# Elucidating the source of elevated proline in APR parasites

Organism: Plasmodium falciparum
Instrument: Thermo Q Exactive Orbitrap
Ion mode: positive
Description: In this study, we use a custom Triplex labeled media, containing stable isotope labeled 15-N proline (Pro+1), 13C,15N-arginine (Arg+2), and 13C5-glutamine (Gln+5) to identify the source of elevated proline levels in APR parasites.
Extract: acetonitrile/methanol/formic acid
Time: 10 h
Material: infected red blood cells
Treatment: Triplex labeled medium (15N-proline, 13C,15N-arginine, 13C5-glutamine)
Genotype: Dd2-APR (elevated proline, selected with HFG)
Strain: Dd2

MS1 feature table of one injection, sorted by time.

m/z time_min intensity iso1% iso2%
308.144 1.59 2.5e5 - -
413.267 1.60 6.3e5 31 -
686.359 1.60 4.7e5 36 -
349.274 1.60 6.5e5 31 -
205.086 1.60 3.9e5 - -
171.138 1.60 2.3e5 - -
387.194 1.60 4.4e5 23 -
176.106 1.60 2.5e5 - -
431.244 1.60 2.0e5 - -
572.417 1.60 1.8e5 - -
209.096 1.61 2.3e5 - -
329.153 1.61 2.1e5 - -
127.112 1.61 2.0e5 - -
105.034 1.61 7.0e5 - -
343.155 1.61 6.4e5 20 -
436.328 1.61 3.9e5 - -
283.264 1.61 2.3e5 - -
251.047 1.62 1.9e5 - -
305.248 1.62 1.8e5 - -
327.079 1.62 3.0e5 - -
183.175 1.62 2.6e5 - -
269.100 1.62 2.5e5 - -
199.170 1.62 2.3e5 - -
273.185 1.62 2.1e5 - -
554.463 1.63 3.7e5 - -
540.448 1.63 3.2e5 - -
315.123 1.63 3.0e5 - -
269.248 1.63 2.8e5 - -
255.232 1.63 2.4e5 - -
149.060 1.63 1.4e6 14 -
281.248 1.64 2.5e5 - -
358.202 1.64 2.4e5 - -
531.409 1.64 1.2e6 29 -
502.411 1.64 8.7e5 39 -
572.381 1.64 6.6e5 34 -
475.298 1.64 5.6e5 43 -
467.374 1.64 5.0e5 31 95
259.206 1.64 3.2e5 - -
491.374 1.64 3.0e5 - -
495.406 1.64 2.2e5 - -
303.232 1.64 2.2e5 - -
528.427 1.65 7.7e5 32 -
613.482 1.65 6.6e5 - -
493.390 1.65 4.2e5 - -
461.364 1.65 3.1e5 - -
553.391 1.65 3.1e5 - -
479.374 1.65 2.9e5 - -
453.358 1.65 2.6e5 - -
161.096 1.65 2.3e5 - -
439.343 1.65 2.1e5 - -
163.112 1.65 2.0e5 - -
215.128 1.65 2.0e5 - -
535.398 1.65 1.9e5 - -
139.112 1.65 1.9e5 - -
514.411 1.65 1.9e5 - -
587.467 1.65 1.8e5 - -
249.113 1.65 1.8e5 - -
561.488 1.65 1.8e5 - -
165.091 1.65 1.1e6 12 -
620.534 1.65 8.9e5 - -
229.144 1.65 8.1e5 - -
626.573 1.65 7.9e5 50 -
582.510 1.65 5.5e5 - -
589.482 1.65 5.2e5 43 -
674.518 1.65 4.1e5 - -
530.443 1.65 4.0e5 - -
503.372 1.65 3.9e5 - -
507.367 1.65 3.7e5 - -
589.519 1.65 2.2e5 - -
544.422 1.65 2.2e5 - -
574.491 1.65 1.8e5 - -
448.307 1.65 1.3e6 30 -
584.526 1.65 1.1e6 38 -
285.243 1.65 9.3e5 23 -
624.557 1.65 9.1e5 42 -
299.259 1.65 8.9e5 25 -
598.542 1.65 8.8e5 38 -
549.489 1.65 5.6e5 57 -
593.515 1.65 5.5e5 - -
70.951 1.65 5.3e5 - -
672.503 1.65 4.6e5 48 -
563.504 1.65 4.4e5 41 -
481.390 1.65 4.3e5 40 -
123.117 1.65 4.3e5 - -
623.564 1.65 4.3e5 - -
675.520 1.65 3.3e5 - -
201.164 1.65 3.3e5 - -
149.096 1.65 3.1e5 - -
259.243 1.65 2.8e5 - -
526.412 1.65 2.6e5 - -
580.495 1.65 2.4e5 - -
518.406 1.65 2.3e5 - -
189.128 1.65 2.2e5 - -
558.365 1.65 2.0e5 - -
271.243 1.65 1.9e5 - -
691.314 1.65 1.9e5 - -
474.380 1.65 1.9e5 - -
595.531 1.66 1.3e6 47 -
311.259 1.66 1.1e6 23 -
621.547 1.66 1.1e6 56 -
327.290 1.66 9.9e5 20 -
683.348 1.66 8.8e5 39 -
147.117 1.66 8.6e5 - -
161.133 1.66 8.6e5 - -
105.070 1.66 7.5e5 - -
135.117 1.66 7.2e5 - -
243.211 1.66 6.6e5 - -
175.149 1.66 5.5e5 - -
149.133 1.66 4.8e5 - -
203.180 1.66 4.3e5 - -
189.164 1.66 4.2e5 - -
591.535 1.66 3.9e5 40 -
588.376 1.66 3.9e5 - -
427.358 1.66 3.8e5 - -
359.161 1.66 3.6e5 - -
372.362 1.66 3.5e5 - -
403.313 1.66 3.5e5 - -
81.070 1.66 3.4e5 - -
533.383 1.66 3.4e5 - -
257.227 1.66 3.3e5 - -
159.117 1.66 3.3e5 - -
646.488 1.66 3.3e5 - -
333.124 1.66 2.9e5 - -
395.368 1.66 2.8e5 - -
512.417 1.66 2.8e5 - -
517.372 1.66 2.7e5 - -
215.180 1.66 2.7e5 - -
319.155 1.66 2.6e5 - -
247.243 1.66 2.5e5 - -
187.149 1.66 2.4e5 - -
241.195 1.66 2.4e5 - -
229.196 1.66 2.4e5 - -
386.210 1.66 2.2e5 - -
621.275 1.66 2.2e5 - -
217.196 1.66 2.2e5 - -
83.085 1.66 2.1e5 - -
362.278 1.66 2.1e5 - -
151.148 1.66 2.1e5 - -
137.133 1.66 2.0e5 - -
165.164 1.66 1.9e5 - -
273.258 1.66 1.9e5 - -
179.180 1.66 1.8e5 - -
121.101 1.66 6.2e5 - -
670.335 1.66 3.7e5 - -
365.321 1.66 3.6e5 - -
381.352 1.66 3.1e5 - -
251.128 1.66 2.6e5 - -
233.227 1.66 2.5e5 - -
264.241 1.66 2.3e5 - -
551.504 1.66 2.1e5 - -
331.285 1.66 1.8e5 - -
177.164 1.66 1.8e5 - -
95.085 1.67 4.0e5 - -
219.211 1.67 3.4e5 - -
485.361 1.67 1.8e5 - -
445.368 1.67 1.3e6 30 -
109.101 1.67 6.9e5 - -
315.280 1.67 4.0e5 - -
397.384 1.67 3.2e5 - -
92.336 1.67 3.2e5 - -
652.533 1.67 3.0e5 - -
650.518 1.67 2.9e5 - -
375.217 1.67 2.9e5 - -
245.139 1.67 2.8e5 - -
425.327 1.67 2.6e5 - -
315.196 1.67 2.4e5 - -
583.514 1.67 2.4e5 - -
624.504 1.67 2.3e5 - -
287.274 1.67 2.2e5 - -
343.312 1.67 2.1e5 - -
179.107 1.67 1.9e5 - -
460.364 1.67 1.8e5 - -
669.333 1.68 8.6e5 - -
193.050 1.68 7.4e5 - -
431.280 1.68 7.2e5 31 -
200.973 1.68 5.3e5 - -
133.101 1.68 4.7e5 - -
182.962 1.68 3.2e5 - -
409.332 1.68 3.2e5 - -
631.530 1.68 2.7e5 - -
163.148 1.68 2.6e5 - -
178.991 1.68 2.6e5 - -
625.320 1.68 2.5e5 - -
227.201 1.68 2.5e5 - -
653.536 1.68 2.3e5 - -
604.370 1.68 2.2e5 - -
309.207 1.68 2.2e5 - -
411.311 1.68 2.2e5 - -
397.296 1.68 2.1e5 - -
205.196 1.68 2.1e5 - -
441.373 1.68 2.0e5 - -
319.227 1.68 2.0e5 - -
437.328 1.68 1.9e5 - -
593.331 1.68 1.8e5 - -
353.306 1.68 1.8e5 - -
381.316 1.68 3.4e5 - -
620.366 1.68 2.8e5 - -
165.128 1.69 3.2e5 - -
313.238 1.69 2.7e5 - -
317.212 1.69 2.1e5 - -
213.076 1.69 2.0e5 - -
484.185 1.70 4.5e5 - -
387.327 1.70 3.4e5 - -
301.217 1.70 3.1e5 - -
383.244 1.70 2.8e5 - -
418.177 1.70 2.7e5 - -
604.407 1.70 2.6e5 - -
115.039 1.70 2.6e5 - -
275.201 1.70 2.3e5 - -
291.196 1.70 2.2e5 - -
299.201 1.70 1.8e5 - -
560.381 1.70 1.8e5 - -
113.060 1.70 4.1e5 - -
676.661 1.70 3.2e5 53 -
311.140 1.70 2.2e5 - -
360.290 1.70 2.0e5 - -
494.230 1.70 2.1e5 - -
302.233 1.70 1.9e5 - -
674.646 1.71 5.6e5 46 -
656.635 1.71 3.8e5 61 -
285.207 1.71 3.4e5 - -
71.844 1.71 2.4e5 - -
658.650 1.71 2.2e5 - -
418.281 1.71 2.2e5 - -
147.081 1.71 2.1e5 - -
453.189 1.71 1.9e5 - -
329.150 1.71 7.8e5 - -
345.145 1.71 3.1e5 - -
687.304 1.71 2.5e5 - -
429.205 1.71 2.4e5 - -
654.620 1.71 2.4e5 60 -
267.196 1.71 2.0e5 - -
399.239 1.71 1.8e5 - -
655.277 1.72 5.1e5 47 -
672.628 1.72 4.5e5 46 -
662.646 1.72 2.4e5 44 -
671.272 1.72 2.2e5 - -
434.276 1.72 2.2e5 - -
70.179 1.72 2.0e5 - -
327.232 1.72 1.9e5 - -
223.170 1.72 1.8e5 - -
297.134 1.72 5.3e5 - -
72.068 1.72 5.0e5 - -
70.067 1.72 4.3e5 - -
419.182 1.72 2.5e5 - -
369.183 1.72 2.3e5 - -
72.180 1.72 2.1e5 - -
439.231 1.72 1.8e5 - -
597.272 1.73 5.5e5 43 -
405.167 1.73 4.2e5 - -
297.243 1.73 3.7e5 - -
71.845 1.73 3.5e5 - -
448.188 1.73 3.5e5 33 -
155.047 1.73 2.2e5 - -
253.180 1.73 1.8e5 - -
267.172 1.73 1.1e6 16 12
644.599 1.73 1.1e6 49 -
634.614 1.73 6.0e5 44 -
98.984 1.73 5.3e5 - -
616.604 1.73 4.8e5 54 -
211.110 1.73 4.4e5 - -
666.580 1.73 3.0e5 51 -
269.212 1.73 2.0e5 - -
626.589 1.74 8.5e5 52 -
622.614 1.74 5.3e5 40 -
279.232 1.74 2.3e5 - -
496.245 1.74 2.2e5 - -
636.629 1.74 1.9e5 - -
454.174 1.74 6.9e5 30 -
279.113 1.74 3.2e5 - -
576.573 1.74 2.4e5 45 -
477.182 1.74 2.0e5 - -
470.169 1.74 2.0e5 - -
618.583 1.75 7.9e5 49 -
642.581 1.75 7.6e5 50 -
417.337 1.75 7.1e5 27 -
600.573 1.75 6.2e5 62 -
530.191 1.75 4.6e5 23 -
457.330 1.75 3.0e5 28 -
455.226 1.75 2.6e5 - -
657.292 1.75 2.3e5 - -
640.563 1.75 2.1e5 - -
415.358 1.75 2.1e5 - -
663.244 1.75 8.1e5 47 -
633.233 1.75 8.0e5 - -
574.557 1.75 7.7e5 48 -
592.568 1.75 7.2e5 43 -
594.583 1.75 5.1e5 53 -
614.550 1.75 3.3e5 - -
544.510 1.75 2.6e5 46 -
297.124 1.75 2.3e5 - -
616.567 1.75 2.0e5 - -
562.521 1.75 2.4e5 44 -
213.149 1.75 2.2e5 - -
347.161 1.75 2.2e5 - -
301.119 1.75 1.9e5 - -
387.156 1.76 2.5e5 - -
548.542 1.76 1.0e6 40 -
586.518 1.76 8.4e5 43 -
373.140 1.76 4.2e5 - -
550.520 1.76 3.3e5 - -
516.479 1.76 3.2e5 40 -
391.151 1.76 2.9e5 - -
657.257 1.76 2.4e5 - -
568.568 1.77 9.4e5 46 -
421.368 1.77 4.7e5 31 -
588.534 1.77 4.6e5 47 -
552.536 1.77 4.5e5 45 -
532.510 1.77 3.9e5 39 -
389.171 1.77 2.9e5 - -
510.226 1.77 2.8e5 - -
502.499 1.77 2.8e5 - -
534.490 1.77 2.5e5 - -
590.551 1.77 2.3e5 - -
415.295 1.77 2.2e5 - -
163.076 1.77 1.4e6 12 -
262.253 1.77 1.1e6 18 -
534.526 1.77 5.7e5 42 -
415.431 1.77 4.8e5 - -
501.183 1.77 2.0e5 - -
540.536 1.78 1.4e6 43 -
524.505 1.78 1.4e6 37 -
504.478 1.78 5.7e5 27 -
546.488 1.78 5.1e5 40 -
184.986 1.78 3.9e5 - -
357.145 1.78 3.8e5 - -
236.238 1.78 3.7e5 - -
634.236 1.78 3.3e5 - -
556.443 1.78 3.2e5 - -
250.253 1.78 2.6e5 - -
138.055 1.78 2.3e5 - -
263.128 1.78 2.0e5 - -
375.156 1.78 1.0e6 23 -
414.991 1.78 9.0e5 - -
625.267 1.78 5.0e5 - -
91.054 1.78 3.0e5 - -
533.475 1.78 2.8e5 - -
522.489 1.78 2.7e5 - -
488.301 1.79 3.8e5 - -
279.123 1.79 3.4e5 - -
473.265 1.79 1.9e5 - -
221.154 1.79 1.9e5 - -
239.128 1.79 3.9e5 - -
366.374 1.79 1.9e5 - -
432.478 1.79 1.9e5 - -
453.168 1.79 1.2e6 - -
532.472 1.79 6.7e5 - -
419.351 1.79 3.7e5 - -
411.128 1.79 2.8e5 - -
104.062 1.79 2.1e5 - -
146.981 1.79 1.9e5 - -
103.801 1.80 1.0e6 - -
147.065 1.80 7.0e5 - -
129.055 1.80 5.4e5 - -
490.462 1.80 4.6e5 26 -
117.070 1.80 4.4e5 - -
411.136 1.80 3.6e5 - -
277.108 1.80 3.2e5 - -
104.052 1.80 2.8e5 - -
103.054 1.80 2.8e5 - -
127.039 1.80 2.4e5 - -
458.255 1.80 2.4e5 - -
237.185 1.80 2.3e5 - -
480.192 1.80 2.3e5 - -
111.044 1.80 2.2e5 - -
84.044 1.80 2.0e5 - -
512.506 1.80 2.9e5 50 -
478.462 1.80 2.4e5 - -
415.992 1.80 2.4e5 - -
463.165 1.81 6.8e5 32 -
404.221 1.81 3.3e5 - -
175.016 1.81 2.9e5 - -
508.474 1.81 2.5e5 - -
173.133 1.81 2.5e5 - -
340.358 1.81 2.1e5 - -
331.131 1.81 9.9e5 18 -
321.316 1.81 4.7e5 - -
464.447 1.81 4.6e5 30 -
522.225 1.81 3.1e5 - -
724.529 1.81 2.6e5 70 -
299.140 1.82 1.1e6 18 -
244.191 1.82 7.5e5 26 -
500.180 1.82 5.7e5 - -
331.166 1.82 4.0e5 - -
191.143 1.82 2.8e5 - -
298.311 1.82 2.8e5 - -
675.677 1.82 2.7e5 51 -
285.095 1.82 2.1e5 - -
370.296 1.82 1.9e5 - -
181.159 1.82 1.9e5 - -
355.285 1.82 4.5e5 13 -
395.277 1.82 3.4e5 - -
333.243 1.82 3.1e5 - -
375.347 1.82 2.7e5 - -
356.279 1.82 2.7e5 - -
392.374 1.82 1.8e5 - -
542.251 1.83 4.8e5 34 -
263.237 1.83 3.8e5 - -
325.119 1.83 3.8e5 - -
361.332 1.83 2.7e5 - -
